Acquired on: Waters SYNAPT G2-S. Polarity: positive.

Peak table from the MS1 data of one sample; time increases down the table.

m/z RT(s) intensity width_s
732.404 505 6.0e3 17
593.670 505 5.8e3 12
776.431 505 5.5e3 17
688.379 505 4.5e3 17
721.940 505 4.4e3 17
743.953 505 4.2e3 17
519.959 505 4.1e3 17
579.330 505 3.9e3 12
608.011 505 3.7e3 12
227.200 505 3.4e3 17
769.949 505 3.0e3 12
680.392 508 1.9e4 17
658.380 508 1.4e4 13
636.367 508 9.1e3 13
614.354 508 6.0e3 13
666.367 508 4.4e3 13
592.341 508 3.6e3 13
505.284 508 3.5e3 20
700.428 508 3.3e3 17
365.135 516 3.1e4 12
335.219 521 5.6e3 17
395.239 521 5.2e3 12
269.209 521 4.0e3 15
313.234 521 2.8e3 15
335.125 525 5.0e4 12
351.099 525 1.8e4 17
139.988 525 4.4e3 151
301.140 528 3.3e4 15
227.200 528 7.3e3 12
573.333 533 4.6e3 17
595.351 533 4.5e3 12
738.433 536 7.7e3 24
760.445 536 7.5e3 17
782.458 536 6.8e3 17
507.300 536 6.2e3 13
804.472 536 5.7e3 20
826.484 536 5.5e3 13
768.433 536 3.7e3 17
790.447 536 3.3e3 17
849.000 536 2.9e3 13
716.420 541 8.1e3 21
694.407 541 7.1e3 12
672.394 541 5.2e3 17
639.405 541 4.7e3 13
228.232 541 3.4e3 17
650.884 541 2.9e3 17
702.396 541 2.7e3 12
508.375 545 8.5e3 13
313.213 545 6.4e3 25
375.249 545 6.0e3 12
331.224 545 5.2e3 25
228.232 557 3.6e3 15
429.318 561 1.5e5 17
473.344 561 1.4e5 17
385.292 561 9.6e4 17
341.266 561 7.8e4 17
297.240 561 5.2e4 17
517.370 561 4.3e4 17
489.317 561 1.3e4 20
553.326 561 9.8e3 13
357.240 561 5.2e3 25
752.451 570 6.1e3 13
373.212 570 5.2e3 29
774.963 570 3.8e3 17
782.449 570 2.8e3 17
311.255 573 4.5e4 17
355.281 573 1.6e4 20
730.436 573 4.9e3 13
708.423 573 4.4e3 13
443.333 573 3.4e3 29
427.244 573 3.3e3 17
327.229 573 3.1e3 17
399.307 573 2.9e3 32
337.234 578 1.5e4 12
531.384 578 8.4e3 15
170.097 578 7.1e3 241
487.359 578 5.1e3 12
575.410 578 4.8e3 12
282.279 582 4.1e3 17
668.616 585 6.3e3 15
311.126 590 4.7e3 28
325.270 593 1.8e4 17
413.322 598 6.2e4 17
369.297 598 5.5e4 17
457.349 598 5.2e4 17
550.627 598 2.6e4 13
501.374 598 2.1e4 17
545.400 598 3.3e3 12
173.079 607 6.8e3 241
427.338 618 6.3e3 17
383.312 618 3.1e3 17
393.296 642 2.2e4 12
413.265 642 1.1e4 15
429.239 642 7.4e3 15
441.297 670 3.6e3 28
457.271 670 2.9e3 23
217.105 694 7.3e3 241
215.125 714 3.7e3 241
125.083 719 2.8e3 238
610.182 742 1.3e4 16
631.110 742 3.3e3 12
537.354 754 4.6e3 23
684.201 766 3.9e3 21
273.167 766 2.9e3 245
229.141 770 5.0e3 246
124.087 775 1.1e4 237
102.128 790 3.3e3 17
103.956 795 4.1e3 152
371.162 795 3.4e3 20
128.144 795 3.4e3 17
230.140 798 4.7e3 20
139.988 803 1.5e5 12
184.885 810 4.5e3 15
131.930 810 4.4e3 12
156.890 810 2.8e3 15
141.959 818 4.7e3 44
113.964 823 2.4e4 44
137.988 831 1.8e4 47
